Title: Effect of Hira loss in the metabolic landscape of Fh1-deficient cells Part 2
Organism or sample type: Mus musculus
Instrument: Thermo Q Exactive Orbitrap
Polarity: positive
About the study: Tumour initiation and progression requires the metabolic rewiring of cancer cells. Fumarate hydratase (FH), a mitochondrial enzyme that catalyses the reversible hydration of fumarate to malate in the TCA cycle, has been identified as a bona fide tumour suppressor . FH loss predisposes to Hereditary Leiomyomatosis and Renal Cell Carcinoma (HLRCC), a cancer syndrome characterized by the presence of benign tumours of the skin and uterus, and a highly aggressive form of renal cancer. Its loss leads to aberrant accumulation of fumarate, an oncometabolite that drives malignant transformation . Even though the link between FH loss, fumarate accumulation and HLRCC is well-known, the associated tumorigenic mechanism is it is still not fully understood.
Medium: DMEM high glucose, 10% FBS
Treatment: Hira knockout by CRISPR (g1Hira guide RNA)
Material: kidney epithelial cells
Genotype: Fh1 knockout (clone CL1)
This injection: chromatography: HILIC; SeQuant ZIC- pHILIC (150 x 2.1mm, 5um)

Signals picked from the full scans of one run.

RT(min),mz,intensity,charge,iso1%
17.91,508.847,7.5e6,1,5
17.91,530.829,4.9e6,1,7
17.91,738.811,4.8e6,1,13
17.91,358.892,4.5e6,1,7
17.91,884.794,4.2e6,1,15
17.91,614.811,4.1e6,1,9
17.91,782.775,1.8e6,1,13
17.93,769.812,2.3e6,1,13
17.93,128.938,2.0e6,-,-
17.93,354.895,1.7e6,-,-
18.08,250.892,1.7e7,1,2
18.08,290.884,9.4e6,1,2
18.08,334.874,4.5e6,1,4
18.08,356.856,3.9e6,1,3
18.08,312.892,2.4e6,-,-
18.08,418.856,2.2e6,-,-
18.08,396.848,2.1e6,-,-
18.10,144.927,7.3e7,1,1
18.10,184.920,1.2e7,1,2
18.10,372.830,1.8e6,-,-
18.10,268.902,1.8e6,-,-
18.12,266.865,1.1e7,1,2
18.12,162.899,6.1e6,1,2
18.12,78.956,5.1e6,-,-
18.12,306.858,4.9e6,-,-
18.12,350.848,2.7e6,1,4
18.12,328.866,1.6e6,-,-
18.14,200.894,8.4e6,1,1
18.14,322.832,2.9e6,1,2
18.17,282.839,7.6e6,1,3
18.17,366.822,1.8e6,-,-
18.19,160.901,5.2e7,1,1
18.19,216.868,5.2e6,1,1
18.19,78.956,4.4e6,-,-
18.19,298.813,4.4e6,1,3
18.21,176.875,2.4e7,1,1
18.21,94.930,8.7e6,-,-
18.29,250.051,6.1e6,1,8
18.44,146.165,4.9e6,1,8
18.44,171.113,4.3e6,-,-
18.78,146.165,4.5e6,-,-
18.95,171.113,4.6e6,-,-
18.95,102.128,1.9e6,-,-
19.45,104.071,1.9e6,-,-
19.62,104.071,1.9e6,-,-
19.79,171.113,4.9e6,-,-
19.79,104.071,1.7e6,-,-
19.94,104.071,1.8e6,-,-
20.21,104.071,1.8e6,-,-
20.34,171.113,5.1e6,-,-
20.45,304.248,3.7e6,-,-
20.45,104.071,1.6e6,-,-
20.94,102.128,1.8e6,-,-
21.00,146.165,2.5e6,-,-
21.15,403.232,9.6e6,1,21
21.17,276.196,3.6e6,1,18
21.22,288.253,2.3e6,1,18
21.79,171.113,5.1e6,-,-
22.05,104.071,2.4e6,-,-
22.19,171.113,5.2e6,-,-
22.45,171.113,4.8e6,-,-
22.45,104.071,2.2e6,-,-
22.60,171.113,4.6e6,-,-
22.62,104.071,2.1e6,-,-
23.02,104.071,2.1e6,-,-
23.13,171.113,4.7e6,-,-
23.19,104.071,2.3e6,-,-
23.19,83.060,1.8e6,-,-
23.49,104.071,2.1e6,-,-
23.68,171.113,4.8e6,-,-
23.68,104.071,2.3e6,-,-
23.71,83.060,1.7e6,-,-
23.85,83.060,1.8e6,-,-
23.88,104.071,2.3e6,-,-
24.05,83.060,1.7e6,-,-
24.11,104.071,2.2e6,-,-
24.22,171.113,4.9e6,-,-
24.28,171.113,4.6e6,-,-
24.37,83.060,1.8e6,-,-
